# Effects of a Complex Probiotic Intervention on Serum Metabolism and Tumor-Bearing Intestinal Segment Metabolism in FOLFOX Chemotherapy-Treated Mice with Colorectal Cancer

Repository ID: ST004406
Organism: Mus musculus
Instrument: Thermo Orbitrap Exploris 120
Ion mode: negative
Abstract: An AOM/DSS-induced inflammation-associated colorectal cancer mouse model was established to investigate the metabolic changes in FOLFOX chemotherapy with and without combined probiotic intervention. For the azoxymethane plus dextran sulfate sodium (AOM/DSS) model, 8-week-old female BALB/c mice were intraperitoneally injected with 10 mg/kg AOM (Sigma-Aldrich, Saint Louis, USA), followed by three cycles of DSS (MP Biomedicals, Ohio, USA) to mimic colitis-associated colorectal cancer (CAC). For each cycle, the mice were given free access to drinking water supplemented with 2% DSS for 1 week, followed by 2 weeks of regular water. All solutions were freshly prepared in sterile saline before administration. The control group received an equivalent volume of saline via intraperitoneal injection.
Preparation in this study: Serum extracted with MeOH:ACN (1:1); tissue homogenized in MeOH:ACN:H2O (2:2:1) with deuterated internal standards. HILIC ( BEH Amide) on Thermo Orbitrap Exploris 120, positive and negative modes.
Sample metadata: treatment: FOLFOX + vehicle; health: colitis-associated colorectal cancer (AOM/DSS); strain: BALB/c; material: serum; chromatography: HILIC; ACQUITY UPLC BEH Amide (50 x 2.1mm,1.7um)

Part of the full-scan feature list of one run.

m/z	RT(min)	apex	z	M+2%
1018.084	2.88	8.4e4	-	-
297.279	2.88	4.5e4	-	-
303.232	2.89	9.3e5	-	-
181.000	2.89	1.6e5	-	-
1010.097	2.89	1.5e5	1	-
947.589	2.89	1.3e5	2	-
1143.599	2.89	1.1e5	2	-
1197.618	2.89	1.1e5	-	-
1081.589	2.89	1.0e5	-	-
1019.081	2.89	8.8e4	-	-
207.044	2.89	7.5e4	-	-
1198.121	2.89	7.4e4	-	-
80.965	2.89	5.2e4	-	-
408.043	2.89	4.7e4	-	-
282.241	2.89	3.8e4	-	-
103.040	2.90	8.2e5	-	-
771.059	2.90	3.3e5	-	-
278.980	2.90	3.3e5	-	-
787.031	2.90	2.8e5	-	-
166.028	2.90	2.8e5	-	-
896.073	2.90	2.8e5	-	-
1021.086	2.90	2.4e5	-	-
286.059	2.90	2.4e5	-	-
73.029	2.90	2.1e5	-	-
912.044	2.90	1.9e5	-	-
169.061	2.90	1.8e5	-	-
147.029	2.90	1.7e5	-	-
199.072	2.90	1.6e5	-	-
1037.058	2.90	1.4e5	-	-
1023.084	2.90	1.3e5	-	-
885.084	2.90	1.3e5	2	-
291.043	2.90	1.2e5	-	-
338.011	2.90	1.1e5	-	-
789.028	2.90	1.1e5	-	-
956.575	2.90	1.0e5	-	-
474.108	2.90	9.2e4	-	-
193.034	2.90	8.6e4	-	-
173.081	2.90	8.6e4	-	-
381.083	2.90	8.2e4	-	-
664.015	2.90	6.5e4	-	-
187.002	2.90	4.7e4	-	-
126.019	2.91	2.1e6	1	-
239.076	2.91	2.1e6	-	-
143.034	2.91	2.0e6	1	8
403.101	2.91	1.3e6	1	4
131.034	2.91	9.7e5	-	-
181.028	2.91	9.1e5	-	-
149.045	2.91	6.4e5	-	-
324.092	2.91	5.7e5	-	-
492.118	2.91	5.2e5	1	-
521.032	2.91	4.6e5	1	-
87.008	2.91	4.5e5	-	-
85.029	2.91	4.0e5	-	-
411.982	2.91	3.3e5	-	-
537.005	2.91	3.0e5	-	-
646.046	2.91	2.8e5	-	-
221.066	2.91	2.8e5	-	-
82.029	2.91	2.8e5	-	-
364.091	2.91	2.7e5	-	-
346.989	2.91	2.5e5	-	-
95.013	2.91	2.3e5	-	-
125.024	2.91	2.1e5	-	-
662.016	2.91	2.1e5	-	-
357.110	2.91	1.8e5	-	-
396.004	2.91	1.6e5	-	-
211.039	2.91	1.4e5	-	-
83.013	2.91	1.3e5	-	-
225.087	2.91	1.3e5	-	-
425.109	2.91	1.2e5	-	-
205.052	2.91	1.2e5	-	-
898.070	2.91	1.1e5	-	-
155.046	2.91	1.0e5	-	-
82.954	2.91	1.0e5	-	-
351.097	2.91	8.4e4	-	-
227.128	2.91	8.4e4	-	-
539.002	2.91	8.0e4	-	-
97.029	2.91	7.8e4	-	-
648.042	2.91	7.7e4	-	-
163.024	2.91	6.6e4	-	-
188.056	2.91	6.0e4	-	-
617.132	2.91	5.8e4	-	-
195.050	2.91	5.6e4	-	-
100.040	2.91	5.2e4	-	-
299.258	2.91	4.6e4	-	-
71.014	2.92	2.1e6	1	-
182.031	2.92	2.0e6	1	-
271.003	2.92	2.0e6	1	10
547.167	2.92	1.2e6	1	7
286.977	2.92	7.3e5	-	-
332.078	2.92	6.9e5	1	-
326.108	2.92	6.7e5	-	-
128.034	2.92	6.3e5	-	-
555.153	2.92	4.4e5	1	-
191.019	2.92	3.9e5	-	-
546.170	2.92	3.2e5	-	-
206.010	2.92	2.7e5	-	-
379.067	2.92	2.6e5	1	-
558.985	2.92	2.3e5	-	-
116.035	2.92	2.3e5	-	-
554.156	2.92	2.1e5	-	-
105.019	2.92	2.1e5	-	-
543.015	2.92	1.7e5	-	-
491.122	2.92	1.6e5	-	-
809.012	2.92	1.6e5	-	-
122.975	2.92	1.5e5	-	-
103.003	2.92	1.5e5	-	-
203.022	2.92	1.3e5	-	-
74.024	2.92	1.3e5	-	-
705.978	2.92	1.1e5	-	-
683.999	2.92	1.1e5	-	-
428.991	2.92	1.0e5	-	-
202.071	2.92	1.0e5	-	-
793.041	2.92	1.0e5	-	-
133.014	2.92	9.9e4	-	-
668.027	2.92	9.2e4	-	-
206.030	2.92	8.4e4	-	-
116.928	2.92	8.1e4	-	-
288.973	2.92	7.8e4	-	-
469.099	2.92	6.8e4	-	-
281.066	2.92	6.5e4	-	-
512.142	2.92	6.5e4	-	-
455.084	2.92	5.7e4	-	-
183.028	2.92	5.2e4	-	-
394.078	2.92	4.8e4	-	-
96.020	2.92	4.7e4	-	-
409.078	2.92	4.6e4	-	-
321.063	2.92	4.4e4	-	-
137.986	2.92	4.0e4	-	-
243.134	2.92	3.0e4	-	-
119.976	2.93	4.7e5	-	-
427.125	2.93	2.8e5	1	-
302.072	2.93	2.6e5	-	-
139.026	2.93	2.3e5	-	-
123.902	2.93	2.0e5	-	-
331.082	2.93	1.9e5	-	-
417.999	2.93	1.9e5	-	-
433.973	2.93	1.6e5	-	-
241.216	2.93	1.5e5	-	-
580.969	2.93	1.3e5	-	-
293.067	2.93	1.2e5	-	-
283.028	2.93	1.0e5	-	-
437.073	2.93	1.0e5	-	-
115.040	2.93	9.8e4	-	-
185.056	2.93	9.4e4	-	-
564.995	2.93	9.4e4	-	-
225.112	2.93	8.8e4	-	-
167.020	2.93	8.6e4	-	-
192.033	2.93	8.6e4	-	-
172.061	2.93	8.5e4	-	-
457.135	2.93	8.5e4	-	-
426.128	2.93	8.2e4	-	-
378.071	2.93	7.9e4	-	-
361.006	2.93	7.6e4	-	-
307.263	2.93	6.4e4	-	-
199.010	2.93	6.3e4	-	-
311.060	2.93	5.9e4	-	-
236.970	2.93	4.4e4	-	-
146.965	2.95	1.5e6	-	-
208.984	2.95	1.1e6	-	-
102.056	2.95	3.3e5	-	-
261.028	2.95	1.9e5	-	-
209.948	2.95	1.5e5	-	-
235.973	2.95	1.3e5	-	-
365.088	2.95	1.1e5	-	-
398.122	2.95	1.1e5	-	-
291.026	2.95	1.0e5	-	-
329.028	2.95	5.9e4	-	-
466.136	2.95	5.8e4	-	-
335.078	2.95	5.6e4	-	-
112.015	2.95	3.0e4	-	-
275.031	2.96	4.0e5	-	-
407.129	2.96	2.3e5	-	-
330.030	2.96	4.9e4	-	-
257.938	2.96	3.7e4	-	-
684.101	2.96	2.6e4	-	-
325.087	2.97	5.1e5	-	-
254.014	2.97	3.2e5	-	-
274.060	2.97	2.3e5	-	-
229.007	2.97	2.2e5	-	-
217.082	2.97	1.8e5	-	-
236.004	2.97	9.2e4	-	-
258.082	2.97	7.5e4	-	-
425.123	2.97	7.2e4	-	-
117.068	2.97	3.8e4	-	-
153.030	2.97	3.1e4	-	-
433.235	2.97	2.7e4	-	-
199.037	2.98	9.9e5	-	-
314.064	2.98	2.1e5	-	-
752.907	2.98	1.7e5	-	-
260.023	2.98	1.7e5	-	-
224.958	2.98	1.5e5	-	-
722.897	2.98	1.0e5	-	-
316.061	2.98	6.1e4	-	-
215.128	2.98	6.0e4	-	-
816.573	2.98	2.5e4	-	-
765.917	2.99	1.8e6	2	-
735.907	2.99	1.5e6	2	-
751.396	2.99	5.5e5	-	-
764.910	2.99	5.4e5	-	-
720.884	2.99	5.2e5	2	-
734.900	2.99	5.1e5	2	-
326.144	2.99	6.0e4	-	-
158.045	2.99	3.6e4	-	-
118.992	2.99	2.4e4	-	-
269.087	3.00	1.8e6	-	-
180.066	3.00	5.5e5	-	-
162.939	3.00	4.0e5	-	-
135.029	3.00	3.1e5	-	-
87.020	3.00	2.2e5	-	-
754.420	3.00	7.0e4	-	-
172.957	3.00	6.3e4	-	-
116.077	3.00	5.0e4	-	-
528.277	3.02	1.7e6	1	-
296.134	3.02	1.6e6	1	-
271.105	3.02	1.0e6	-	-
244.058	3.02	9.3e5	-	-
260.077	3.02	7.5e5	-	-
217.022	3.02	5.0e5	-	-
223.081	3.02	3.0e5	-	-
198.074	3.02	2.8e5	-	-
129.019	3.02	2.8e5	-	-
262.092	3.02	2.5e5	-	-
177.040	3.02	2.0e5	-	-
244.082	3.02	2.0e5	-	-
254.106	3.02	1.7e5	-	-
181.071	3.02	1.7e5	-	-
146.082	3.02	1.7e5	-	-
99.008	3.02	1.5e5	-	-
218.021	3.02	1.4e5	-	-
303.077	3.02	1.3e5	-	-
137.024	3.02	9.4e4	-	-
190.035	3.02	9.4e4	-	-
154.061	3.02	7.8e4	-	-
159.029	3.02	7.6e4	-	-
227.086	3.02	6.6e4	-	-
202.995	3.02	5.3e4	-	-
111.031	3.02	5.0e4	-	-
449.936	3.02	3.6e4	-	-
101.024	3.03	9.3e5	-	-
87.008	3.03	3.7e5	-	-
648.848	3.03	2.8e5	1	69
360.105	3.03	2.8e5	-	-
249.025	3.03	2.4e5	-	-
179.037	3.03	2.4e5	-	-
228.063	3.03	2.3e5	-	-
221.983	3.03	2.0e5	-	-
727.902	3.03	1.9e5	1	-
550.874	3.03	1.7e5	1	43
140.035	3.03	1.5e5	-	-
210.087	3.03	1.5e5	-	-
201.016	3.03	1.4e5	-	-
147.946	3.03	1.3e5	-	-
221.154	3.03	1.3e5	-	-
352.212	3.03	1.3e5	-	-
698.898	3.03	1.3e5	-	-
267.089	3.03	1.2e5	-	-
200.032	3.03	1.2e5	-	-
235.120	3.03	1.1e5	-	-
158.118	3.03	1.1e5	-	-
253.092	3.03	1.1e5	-	-
608.909	3.03	1.0e5	-	-
171.027	3.03	1.0e5	-	-
242.006	3.03	1.0e5	-	-
151.061	3.03	9.4e4	-	-
199.001	3.03	8.9e4	-	-
262.048	3.03	6.7e4	-	-
207.050	3.03	6.4e4	-	-
223.027	3.03	6.2e4	-	-
465.968	3.03	5.9e4	-	-
170.045	3.03	5.4e4	-	-
144.066	3.03	4.4e4	-	-
437.289	3.03	4.4e4	-	-
728.743	3.03	4.3e4	-	-
113.035	3.03	4.1e4	-	-
103.956	3.03	3.8e4	-	-
646.874	3.04	2.2e6	1	40
187.001	3.04	1.9e6	1	8
506.887	3.04	1.9e6	1	38
310.933	3.04	1.7e6	1	18
686.809	3.04	1.5e6	1	55
588.832	3.04	1.1e6	1	38
392.879	3.04	9.4e5	1	27
784.785	3.04	9.1e5	1	61
744.850	3.04	8.1e5	1	48
294.902	3.04	6.7e5	-	-
507.979	3.04	6.2e5	-	-
604.863	3.04	6.0e5	1	46
142.975	3.04	6.0e5	-	-
410.001	3.04	5.9e5	-	-
505.962	3.04	5.7e5	-	-
114.980	3.04	5.7e5	-	-
407.986	3.04	4.8e5	-	-
159.965	3.04	4.7e5	-	-
434.946	3.04	4.7e5	-	-
882.761	3.04	4.2e5	1	78
336.970	3.04	4.0e5	-	-
246.020	3.04	3.7e5	-	-
158.969	3.04	3.6e5	-	-
454.916	3.04	3.3e5	-	-
532.923	3.04	3.0e5	-	-
842.827	3.04	2.7e5	-	-
510.932	3.04	2.5e5	-	-
314.979	3.04	2.5e5	-	-
603.939	3.04	2.4e5	-	-
412.956	3.04	2.3e5	-	-
980.738	3.04	2.2e5	-	-
353.208	3.04	2.2e5	1	-
982.728	3.04	2.2e5	-	-
238.993	3.04	2.1e5	-	-
605.958	3.04	2.1e5	-	-
312.024	3.04	2.1e5	-	-
212.956	3.04	2.1e5	-	-
115.059	3.04	2.1e5	-	-
137.996	3.04	2.0e5	-	-
356.939	3.04	2.0e5	-	-
436.905	3.04	2.0e5	-	-
338.928	3.04	1.8e5	-	-
226.048	3.04	1.7e5	-	-
128.071	3.04	1.6e5	-	-
391.151	3.04	1.6e5	-	-
172.985	3.04	1.6e5	-	-
630.900	3.04	1.6e5	-	-
411.999	3.04	1.5e5	-	-
75.008	3.04	1.5e5	-	-
452.900	3.04	1.4e5	-	-
382.954	3.04	1.4e5	-	-
509.977	3.04	1.4e5	-	-
840.752	3.04	1.3e5	-	-
453.895	3.04	1.3e5	-	-
690.807	3.04	1.3e5	-	-
1080.703	3.04	1.2e5	-	-
379.224	3.04	1.2e5	-	-
510.883	3.04	1.1e5	-	-
377.209	3.04	1.1e5	-	-
381.240	3.04	1.1e5	-	-
670.834	3.04	1.1e5	-	-
805.747	3.04	1.1e5	-	-
299.001	3.04	1.1e5	-	-
494.956	3.04	9.9e4	-	-
490.913	3.04	9.7e4	-	-
436.944	3.04	9.6e4	-	-
196.058	3.04	9.4e4	-	-
337.053	3.04	9.2e4	-	-
97.977	3.04	9.1e4	-	-
854.737	3.04	9.0e4	-	-
768.810	3.04	8.9e4	-	-
396.979	3.04	8.5e4	-	-
707.775	3.04	7.1e4	-	-
592.831	3.04	6.8e4	-	-
171.006	3.04	6.3e4	-	-
592.932	3.04	5.8e4	-	-
149.944	3.04	5.7e4	-	-
512.930	3.04	5.3e4	-	-
203.014	3.04	4.9e4	-	-
122.024	3.04	4.4e4	-	-
130.050	3.04	3.9e4	-	-
490.855	3.05	6.3e5	1	34
226.082	3.05	5.9e5	-	-
714.895	3.05	4.8e5	1	-
119.016	3.05	4.6e5	-	-
684.884	3.05	4.4e5	-	-
242.043	3.05	2.8e5	-	-
215.007	3.05	2.2e5	-	-
381.083	3.05	1.9e5	-	-
294.118	3.05	1.7e5	-	-
742.774	3.05	1.6e5	-	-
296.900	3.05	1.5e5	-	-
267.073	3.05	1.5e5	-	-
644.798	3.05	1.5e5	-	-
238.092	3.05	1.1e5	-	-
984.713	3.05	1.1e5	-	-
756.761	3.05	1.1e5	-	-
824.721	3.05	9.4e4	-	-
235.083	3.05	9.1e4	-	-
842.750	3.05	8.4e4	-	-
210.962	3.05	8.0e4	-	-
787.767	3.05	7.7e4	-	-
1022.666	3.05	7.6e4	-	-
689.783	3.05	7.5e4	1	-
922.698	3.05	7.3e4	-	-
924.687	3.05	7.0e4	-	-
826.717	3.05	7.0e4	-	-
202.938	3.05	6.9e4	-	-
197.092	3.05	6.6e4	-	-
132.946	3.05	5.8e4	-	-
196.993	3.05	5.4e4	-	-
110.024	3.05	5.3e4	-	-
380.256	3.05	4.8e4	-	-
708.767	3.05	4.6e4	-	-
145.098	3.05	4.4e4	-	-
509.861	3.05	4.1e4	-	-
381.044	3.06	3.9e5	-	-
217.011	3.06	3.2e5	-	-
134.047	3.06	5.8e4	-	-
189.066	3.06	4.5e4	-	-
283.067	3.07	2.2e6	1	-
363.073	3.07	5.8e5	1	-
362.077	3.07	1.7e5	-	-
572.858	3.07	6.1e4	-	-
394.858	3.07	2.6e4	-	-
